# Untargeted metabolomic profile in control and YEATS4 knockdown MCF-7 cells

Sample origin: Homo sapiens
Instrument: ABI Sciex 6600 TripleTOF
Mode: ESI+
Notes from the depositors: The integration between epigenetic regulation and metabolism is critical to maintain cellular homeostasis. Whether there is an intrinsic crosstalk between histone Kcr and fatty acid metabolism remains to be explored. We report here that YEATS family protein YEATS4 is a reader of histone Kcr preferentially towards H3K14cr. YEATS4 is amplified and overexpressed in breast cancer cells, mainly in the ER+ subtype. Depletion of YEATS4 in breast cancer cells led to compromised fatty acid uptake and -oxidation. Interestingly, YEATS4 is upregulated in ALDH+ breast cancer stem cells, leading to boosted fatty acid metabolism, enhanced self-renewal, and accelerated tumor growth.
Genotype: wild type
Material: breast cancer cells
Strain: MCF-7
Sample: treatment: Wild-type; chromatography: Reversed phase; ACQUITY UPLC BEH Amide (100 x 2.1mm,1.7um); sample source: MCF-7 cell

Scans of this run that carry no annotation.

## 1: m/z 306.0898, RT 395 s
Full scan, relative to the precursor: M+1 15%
m/z = 130.054,74.063,177.041,131.048,84.045,85.040,76.041,185.045,159.082,181.063,113.037,56.050,112.041,92.018,169.072,129.067,186.027,243.054,160.015,58.066,55.018,102.059,231.106,288.087,83.063,124.043,140.071,141.068,149.041,153.074,242.064,72.046,97.077,110.074,132.015,139.043
Relative = 100.0,88.4,58.5,48.0,46.9,28.2,17.2,16.9,15.5,15.5,14.1,12.9,12.7,11.3,9.7,9.3,9.0,8.5,8.0,5.6,4.5,4.5,4.5,4.5,3.4,3.4,3.4,3.4,3.4,3.4,3.4,2.2,2.2,2.2,2.2,2.2

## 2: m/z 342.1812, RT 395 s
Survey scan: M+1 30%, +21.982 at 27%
m/z = 70.068,199.113,227.113,130.058,116.074,177.041,245.124,74.062,76.040,181.109,84.043,85.042,131.047,213.132,68.072,77.997,92.018,97.034,110.073,113.009,126.042,147.079,159.082,167.075,168.073,168.940,180.063,195.153,197.222,209.101,213.005,221.985,229.757,231.044,243.089,253.100
Relative = 100.0,50.1,45.5,25.1,20.1,20.1,20.1,15.1,15.1,15.1,10.0,10.0,10.0,10.0,5.0,5.0,5.0,5.0,5.0,5.0,5.0,5.0,5.0,5.0,5.0,5.0,5.0,5.0,5.0,5.0,5.0,5.0,5.0,5.0,5.0,5.0

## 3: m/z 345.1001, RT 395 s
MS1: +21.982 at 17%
m/z = 310.062,199.020,70.065,328.067,226.083,283.055,72.046,81.036,142.051,152.038,216.049,244.091,253.045,300.074,97.034,114.004,155.089,167.138,181.058,191.036,203.045,219.049,225.036,251.077,252.051,265.055,270.059,271.044,276.069,279.073,296.107,301.144,311.053,95.072,156.079,163.091
Relative = 100.0,65.1,28.9,28.9,23.1,23.1,17.4,17.4,17.4,17.4,17.4,17.4,17.4,17.4,11.6,11.6,11.6,11.6,11.6,11.6,11.6,11.6,11.6,11.6,11.6,11.6,11.6,11.6,11.6,11.6,11.6,11.6,11.6,5.8,5.8,5.8

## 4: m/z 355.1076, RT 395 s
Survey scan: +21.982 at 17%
m/z = 124.010,209.028,84.047,130.048,263.050,123.028,191.021,70.075,129.106,163.025,180.053,201.255,211.083,226.059,275.057,280.067,321.051,341.920,342.932,345.100,64.944,126.056,136.044,145.073,154.847,155.050,157.963,167.047,181.071,182.086,189.022,195.799,199.030,199.999,207.046,217.044
Relative = 100.0,88.7,45.7,36.5,36.5,27.4,27.4,18.3,18.3,18.3,18.3,18.3,18.3,18.3,18.3,18.3,18.3,18.3,18.3,18.3,9.1,9.1,9.1,9.1,9.1,9.1,9.1,9.1,9.1,9.1,9.1,9.1,9.1,9.1,9.1,9.1

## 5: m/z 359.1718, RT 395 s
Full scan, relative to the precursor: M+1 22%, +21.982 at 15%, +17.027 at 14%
m/z = 70.069,155.087,127.090,187.079,184.079,262.107,101.076,102.062,116.075,147.083,159.089,181.103,209.063,226.135,244.135,341.133,127.874,129.067,130.091,134.045,137.103,168.010,169.068,170.052,180.040,185.099,196.053,197.165,198.101,205.091,208.113,213.089,227.068,231.097,239.100,249.028
Relative = 100.0,21.9,11.7,11.7,8.8,8.8,5.9,5.9,5.9,5.9,5.9,5.9,5.9,5.9,5.9,5.9,2.9,2.9,2.9,2.9,2.9,2.9,2.9,2.9,2.9,2.9,2.9,2.9,2.9,2.9,2.9,2.9,2.9,2.9,2.9,2.9

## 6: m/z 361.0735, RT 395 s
m/z = 215.123,70.069,175.126,102.060,112.093,130.053,158.099,97.079,116.077,134.063,136.078,166.066,198.095,204.150,258.052,258.165,284.144,286.159,296.102,302.152,313.168,315.143,343.088,361.079,140.093,142.029,147.122,155.090,156.051,186.971,187.119,197.099,225.854,227.117,227.978,229.127
Relative = 100.0,44.1,44.1,33.1,33.1,33.1,33.1,22.0,22.0,22.0,22.0,22.0,22.0,22.0,22.0,22.0,22.0,22.0,22.0,22.0,22.0,22.0,22.0,22.0,11.0,11.0,11.0,11.0,11.0,11.0,11.0,11.0,11.0,11.0,11.0,11.0

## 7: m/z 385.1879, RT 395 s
m/z = 136.065,134.029,70.068,298.118,270.112,116.074,88.021,198.129,169.062,97.031,155.090,158.098,185.097,196.067,213.089,215.121,231.118,250.087,252.106,288.135,67.921,99.044,127.097,151.193,173.097,186.991,205.038,211.837,217.100,234.096,248.082,257.069,280.114,293.111,300.060,305.162
Relative = 100.0,83.4,59.4,53.4,45.0,33.0,28.6,22.9,17.2,11.4,11.4,11.4,11.4,11.4,11.4,11.4,11.4,11.4,11.4,11.4,5.7,5.7,5.7,5.7,5.7,5.7,5.7,5.7,5.7,5.7,5.7,5.7,5.7,5.7,5.7,5.7

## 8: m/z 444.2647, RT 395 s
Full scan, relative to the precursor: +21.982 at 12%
m/z = 129.106,200.150,444.271,70.068,44.047,84.084,134.029,216.140,230.152,244.179,270.124,293.183,311.189,346.057,347.203,426.255,432.864,101.114,116.072,136.063,140.986,155.090,167.089,168.039,202.015,210.791,212.142,213.089,227.119,234.162,246.199,248.170,251.977,272.142,329.218,332.783
Relative = 100.0,24.7,17.9,10.8,7.2,7.2,7.2,7.2,7.2,7.2,7.2,7.2,7.2,7.2,7.2,7.2,7.2,3.6,3.6,3.6,3.6,3.6,3.6,3.6,3.6,3.6,3.6,3.6,3.6,3.6,3.6,3.6,3.6,3.6,3.6,3.6

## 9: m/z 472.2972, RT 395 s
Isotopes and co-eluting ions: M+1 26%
m/z = 129.104,472.299,226.127,262.148,70.066,244.133,183.159,326.181,211.155,375.240,344.190,84.084,114.057,116.078,147.117,200.148,209.095,339.181,381.742,444.283,455.230,45.949,74.002,101.108,120.136,130.091,139.975,156.095,185.097,189.859,229.085,245.118,254.161,258.158,260.213,329.193
Relative = 100.0,99.6,73.9,57.9,41.9,35.5,26.6,26.6,21.3,21.3,16.0,10.6,10.6,10.6,10.6,10.6,10.6,10.6,10.6,10.6,10.6,5.3,5.3,5.3,5.3,5.3,5.3,5.3,5.3,5.3,5.3,5.3,5.3,5.3,5.3,5.3

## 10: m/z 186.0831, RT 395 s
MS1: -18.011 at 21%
m/z = 84.995,70.066,73.955,80.056,84.084,88.107,93.063,95.064,100.994,106.071,113.013,123.075,127.008,43.021,45.952,47.038,48.995,52.012,56.969,58.998,60.079,62.925,65.018,81.046,113.896,120.059,120.866,121.011,121.998,123.868,125.966,129.071,133.087,135.929,139.000,140.006
Relative = 100.0,50.0,50.0,50.0,50.0,50.0,50.0,50.0,50.0,50.0,50.0,50.0,50.0,42.8,42.8,42.8,42.8,42.8,42.8,42.8,42.8,42.8,42.8,42.8,42.8,42.8,42.8,42.8,42.8,42.8,42.8,42.8,42.8,42.8,42.8,42.8

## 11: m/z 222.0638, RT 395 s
m/z = 98.976,140.073,54.985,70.068,87.048,96.999,209.882,41.039,60.048,61.042,64.928,69.011,73.041,75.041,84.048,85.068,88.026,96.042,100.099,102.954,131.071,153.861,158.083,178.232,188.060,205.099,56.051,56.966,154.842,156.047,157.055,160.138,161.182,162.170,163.036,164.103
Relative = 100.0,8.1,5.4,5.4,5.4,5.4,5.4,2.7,2.7,2.7,2.7,2.7,2.7,2.7,2.7,2.7,2.7,2.7,2.7,2.7,2.7,2.7,2.7,2.7,2.7,2.7,2.3,2.3,2.3,2.3,2.3,2.3,2.3,2.3,2.3,2.3

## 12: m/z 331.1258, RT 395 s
m/z = 226.078,331.126,98.986,287.134,128.035,244.091,286.106,149.072,186.084,257.127,96.049,110.074,126.055,138.064,143.041,156.086,159.082,201.039,269.120,314.064,144.071,167.087,181.067,202.043,211.079,235.191,251.108,283.102,285.064,153.039,163.048,168.070,178.075,185.014,191.052,228.048
Relative = 100.0,66.4,30.0,29.9,28.0,22.1,20.5,13.9,13.9,13.9,10.4,10.4,10.4,10.4,10.4,10.4,10.4,10.4,10.4,10.4,6.9,6.9,6.9,6.9,6.9,6.9,6.9,6.9,6.9,3.5,3.5,3.5,3.5,3.5,3.5,3.5

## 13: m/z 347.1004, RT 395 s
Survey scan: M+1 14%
m/z = 226.074,70.068,60.052,84.083,98.993,120.070,126.058,129.107,130.056,227.123,241.055,259.150,278.081,285.049,286.099,81.036,115.090,140.005,142.903,144.073,153.030,155.125,156.081,164.833,173.127,175.120,181.111,183.123,183.989,185.045,199.993,200.976,204.053,213.095,214.009,215.088
Relative = 100.0,75.0,50.0,50.0,50.0,50.0,50.0,50.0,50.0,50.0,50.0,50.0,50.0,50.0,50.0,25.0,25.0,25.0,25.0,25.0,25.0,25.0,25.0,25.0,25.0,25.0,25.0,25.0,25.0,25.0,25.0,25.0,25.0,25.0,25.0,25.0

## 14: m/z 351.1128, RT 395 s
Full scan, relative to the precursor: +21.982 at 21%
m/z = 119.031,162.027,76.024,179.057,84.045,204.049,222.064,177.035,205.034,130.054,276.076,144.014,101.021,116.021,102.005,142.037,74.008,199.077,145.066,245.067,58.997,153.072,159.027,233.067,170.043,187.063,57.989,127.054,257.091,91.035,99.061,131.052,151.058,181.073,185.055,215.061
Relative = 100.0,37.5,34.9,27.7,20.2,16.8,15.0,11.8,10.5,10.0,8.0,7.9,7.6,6.8,5.9,5.9,5.0,5.0,4.8,4.1,3.8,3.8,3.8,3.8,3.1,3.1,2.3,2.3,2.3,1.5,1.5,1.5,1.5,1.5,1.5,1.5

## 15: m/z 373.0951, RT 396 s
m/z = 129.106,84.081,328.069,244.045,244.175,70.065,278.081,279.071,116.078,119.033,177.041,205.034,240.140,276.170,355.084,76.025,162.027,169.101,198.137,201.041,204.053,210.133,255.148,312.072,356.068,147.118,152.034,156.090,158.098,167.047,181.101,185.060,199.113,208.111,216.144,218.001
Relative = 100.0,22.4,14.6,13.0,7.5,6.1,5.3,5.3,4.3,4.3,4.3,4.3,4.3,4.3,4.3,3.2,3.2,3.2,3.2,3.2,3.2,3.2,3.2,3.2,3.2,2.1,2.1,2.1,2.1,2.1,2.1,2.1,2.1,2.1,2.1,2.1

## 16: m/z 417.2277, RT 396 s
m/z = 417.233,114.058,129.110,175.128,269.134,287.139,70.069,102.053,112.093,116.074,141.109,154.066,155.092,158.108,169.103,231.106,241.136,245.142,328.072,130.050,146.057,172.080,173.106,187.079,208.117,217.069,219.904,226.118,240.137,244.128,251.110,252.118,278.132,279.148,284.096,288.106
Relative = 100.0,22.7,22.7,22.7,17.0,17.0,11.3,11.3,11.3,11.3,11.3,11.3,11.3,11.3,11.3,11.3,11.3,11.3,11.3,5.7,5.7,5.7,5.7,5.7,5.7,5.7,5.7,5.7,5.7,5.7,5.7,5.7,5.7,5.7,5.7,5.7

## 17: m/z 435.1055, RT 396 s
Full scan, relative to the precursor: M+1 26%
m/z = 435.100,330.050,348.059,42.041,280.124,407.130,417.227,128.032,160.118,177.204,189.176,203.079,221.035,247.020,252.122,269.131,304.161,317.934,329.055,339.117,343.077,346.051,359.854,375.055,376.120,383.003,390.055,391.099,417.046,292.298,293.077,294.149,294.272,316.792,322.087,322.296
Relative = 100.0,22.2,22.2,14.8,14.8,14.8,14.8,7.4,7.4,7.4,7.4,7.4,7.4,7.4,7.4,7.4,7.4,7.4,7.4,7.4,7.4,7.4,7.4,7.4,7.4,7.4,7.4,7.4,7.4,6.3,6.3,6.3,6.3,6.3,6.3,6.3

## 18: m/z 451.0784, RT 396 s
m/z = 451.080,70.066,346.051,391.024,100.084,112.072,127.122,143.081,153.110,171.078,253.116,348.046,374.038,435.121,309.085,309.206,312.246,313.063,314.826,315.191,316.000,345.035,349.009,350.005,350.155,350.313,351.927,352.375,353.112,354.148,356.097,356.200,357.222,359.222,361.731,361.944
Relative = 100.0,60.0,40.0,40.0,20.0,20.0,20.0,20.0,20.0,20.0,20.0,20.0,20.0,20.0,17.1,17.1,17.1,17.1,17.1,17.1,17.1,17.1,17.1,17.1,17.1,17.1,17.1,17.1,17.1,17.1,17.1,17.1,17.1,17.1,17.1,17.1

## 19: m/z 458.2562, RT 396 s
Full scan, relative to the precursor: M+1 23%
m/z = 458.254,197.111,343.184,361.199,116.071,308.149,112.089,440.243,70.064,115.089,172.109,255.157,315.203,129.109,169.068,284.146,301.154,326.168,329.200,75.058,130.053,180.081,226.125,399.206,113.073,127.090,140.088,187.071,211.146,213.138,233.159,272.176,283.152,405.204,414.250,422.243
Relative = 100.0,22.5,11.3,11.0,5.9,4.2,3.2,2.7,2.1,2.1,2.1,2.1,2.1,1.7,1.7,1.7,1.7,1.7,1.7,1.3,1.3,1.3,1.3,1.3,0.8,0.8,0.8,0.8,0.8,0.8,0.8,0.8,0.8,0.8,0.8,0.8

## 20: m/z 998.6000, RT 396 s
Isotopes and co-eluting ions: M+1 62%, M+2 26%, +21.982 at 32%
m/z = 458.263,197.115,204.112,343.187,361.196,399.209,440.237,106.050,172.115,172.866,208.210,215.805,308.154,333.868,335.297,422.234,441.219,457.538,517.786,540.985,651.065,661.047,665.089,691.159,770.532,814.984,952.138,967.140,967.949,980.420,980.992,989.983,554.556,555.629,564.068,653.398
Relative = 100.0,15.3,15.3,15.3,15.3,15.3,15.3,7.6,7.6,7.6,7.6,7.6,7.6,7.6,7.6,7.6,7.6,7.6,7.6,7.6,7.6,7.6,7.6,7.6,7.6,7.6,7.6,7.6,7.6,7.6,7.6,7.6,6.5,6.5,6.5,6.5

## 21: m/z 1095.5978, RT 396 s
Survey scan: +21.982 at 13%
m/z = 1095.591,998.598,999.024,1043.825,58.082,143.091,209.237,290.993,310.057,324.703,354.793,384.049,444.855,536.109,620.349,657.226,674.659,896.522,933.539,942.453,998.394,998.802,1011.554,1086.608,639.907,640.657,641.027,642.961,645.201,784.085,784.305,786.235,786.723,787.382,789.169,794.762
Relative = 100.0,26.4,10.3,10.3,5.2,5.2,5.2,5.2,5.2,5.2,5.2,5.2,5.2,5.2,5.2,5.2,5.2,5.2,5.2,5.2,5.2,5.2,5.2,5.2,4.4,4.4,4.4,4.4,4.4,4.4,4.4,4.4,4.4,4.4,4.4,4.4

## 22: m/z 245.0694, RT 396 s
m/z = 70.068,142.036,84.045,116.081,58.982,80.050,102.050,102.972,125.061,130.054,144.994,170.027,172.001,184.993,186.102,198.968,227.100,145.916,148.066,151.991,156.133,161.041,162.036,162.969,164.085,170.197,172.849,173.116,174.019,177.168,181.071,182.101,183.212,204.122,206.825,209.126
Relative = 100.0,7.2,3.6,3.6,1.8,1.8,1.8,1.8,1.8,1.8,1.8,1.8,1.8,1.8,1.8,1.8,1.8,1.5,1.5,1.5,1.5,1.5,1.5,1.5,1.5,1.5,1.5,1.5,1.5,1.5,1.5,1.5,1.5,1.5,1.5,1.5

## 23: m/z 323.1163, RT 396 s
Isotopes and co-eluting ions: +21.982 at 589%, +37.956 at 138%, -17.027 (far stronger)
m/z = 177.039,130.051,131.048,92.021,231.052,181.063,85.044,288.071,160.014,84.047,76.041,185.043,113.038,112.043,129.072,169.068,183.087,74.008,126.056,242.080,55.023,70.070,81.036,83.063,138.062,142.039,144.073,296.826,96.049,114.006,120.065,132.015,141.053,149.049,153.076,155.089
Relative = 100.0,59.0,27.4,13.2,11.7,11.6,11.5,11.5,11.0,10.7,8.2,7.7,7.4,5.1,4.8,3.0,3.0,2.4,2.4,2.4,1.8,1.8,1.8,1.8,1.8,1.8,1.8,1.8,1.2,1.2,1.2,1.2,1.2,1.2,1.2,1.2

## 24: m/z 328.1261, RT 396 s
m/z = 70.065,177.041,185.093,196.067,199.077,116.075,213.097,98.990,110.076,130.053,131.050,181.071,231.112,283.112,311.100,57.072,85.037,142.052,149.025,160.010,167.089,171.078,180.072,191.048,239.080,254.143,266.081,288.080,310.054,125.074,126.058,129.075,136.052,139.063,141.118,145.075
Relative = 100.0,97.1,52.0,40.7,40.7,32.6,32.6,24.4,24.4,24.4,24.4,24.4,24.4,24.4,24.4,16.3,16.3,16.3,16.3,16.3,16.3,16.3,16.3,16.3,16.3,16.3,16.3,16.3,16.3,8.1,8.1,8.1,8.1,8.1,8.1,8.1

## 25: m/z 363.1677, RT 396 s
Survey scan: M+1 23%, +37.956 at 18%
m/z = 102.059,106.053,217.092,129.071,44.050,101.074,130.053,159.085,187.083,363.170,60.050,84.049,116.074,141.076,150.084,170.045,199.083,231.106,256.101,274.118,147.079,151.086,156.090,162.116,166.046,171.058,179.034,184.090,185.097,186.054,208.107,213.130,216.101,227.081,230.073,235.101
Relative = 100.0,44.5,43.7,27.2,20.4,20.4,20.4,20.4,20.4,20.4,13.6,13.6,13.6,13.6,13.6,13.6,13.6,13.6,13.6,13.6,6.8,6.8,6.8,6.8,6.8,6.8,6.8,6.8,6.8,6.8,6.8,6.8,6.8,6.8,6.8,6.8

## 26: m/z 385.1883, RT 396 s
m/z = 134.029,136.065,70.068,270.119,88.024,298.115,116.075,252.109,217.096,231.106,295.215,97.034,139.093,155.087,175.050,198.133,213.091,250.087,280.105,340.928,367.131,56.052,106.054,147.083,148.049,152.036,167.067,169.066,170.041,192.061,196.067,239.067,241.044,247.097,253.069,254.722
Relative = 100.0,93.0,48.3,25.2,19.0,19.0,15.2,15.2,11.4,11.4,11.4,7.6,7.6,7.6,7.6,7.6,7.6,7.6,7.6,7.6,7.6,3.8,3.8,3.8,3.8,3.8,3.8,3.8,3.8,3.8,3.8,3.8,3.8,3.8,3.8,3.8

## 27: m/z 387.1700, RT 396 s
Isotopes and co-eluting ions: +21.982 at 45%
m/z = 184.081,86.097,346.049,125.006,134.033,70.065,116.072,136.068,199.985,217.002,268.067,270.119,298.115,385.240,46.066,141.111,162.082,166.062,169.106,173.021,184.195,184.800,198.131,206.108,212.109,217.991,222.052,227.003,238.053,256.069,265.084,271.227,272.107,283.019,284.039,287.110
Relative = 100.0,7.0,5.6,4.2,4.2,2.8,2.8,2.8,2.8,2.8,2.8,2.8,2.8,2.8,1.4,1.4,1.4,1.4,1.4,1.4,1.4,1.4,1.4,1.4,1.4,1.4,1.4,1.4,1.4,1.4,1.4,1.4,1.4,1.4,1.4,1.4

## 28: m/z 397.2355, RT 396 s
m/z = 110.074,100.081,184.081,250.100,72.047,129.109,136.063,156.091,223.134,251.128,266.175,269.143,70.065,89.109,99.894,114.142,119.093,123.061,130.051,137.869,155.031,161.930,170.051,171.086,175.943,185.091,186.146,192.094,197.062,231.103,233.122,238.800,246.091,248.159,251.261,259.212
Relative = 100.0,97.0,31.7,19.0,12.7,12.7,12.7,12.7,12.7,12.7,12.7,12.7,6.3,6.3,6.3,6.3,6.3,6.3,6.3,6.3,6.3,6.3,6.3,6.3,6.3,6.3,6.3,6.3,6.3,6.3,6.3,6.3,6.3,6.3,6.3,6.3

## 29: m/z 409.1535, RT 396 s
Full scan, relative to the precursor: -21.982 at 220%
m/z = 226.078,368.045,146.989,209.107,269.131,278.048,70.062,72.085,83.086,86.104,95.046,100.079,110.070,147.112,153.091,170.052,182.008,194.110,197.963,204.098,206.062,217.017,251.108,254.134,259.074,260.045,262.100,277.200,280.735,293.012,294.795,329.119,334.037,346.135,350.073,369.167
Relative = 100.0,39.3,23.5,15.7,15.7,15.7,7.8,7.8,7.8,7.8,7.8,7.8,7.8,7.8,7.8,7.8,7.8,7.8,7.8,7.8,7.8,7.8,7.8,7.8,7.8,7.8,7.8,7.8,7.8,7.8,7.8,7.8,7.8,7.8,7.8,7.8

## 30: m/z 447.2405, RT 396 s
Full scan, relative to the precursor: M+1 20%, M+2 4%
m/z = 447.244,175.124,287.146,269.136,102.059,70.068,255.108,429.237,412.201,158.098,332.175,126.063,403.212,112.092,385.204,116.078,226.123,252.104,84.045,154.065,172.072,227.123,251.128,304.176,394.201,405.209,411.215,60.056,74.063,113.076,129.117,130.104,241.136,270.114,273.118,276.174
Relative = 100.0,20.5,8.7,7.1,5.7,5.5,5.2,4.9,3.8,3.7,3.6,3.4,2.7,2.2,2.1,1.6,1.6,1.6,1.3,1.3,1.3,1.3,1.3,1.3,1.3,1.3,1.3,1.0,1.0,1.0,1.0,1.0,1.0,1.0,1.0,1.0
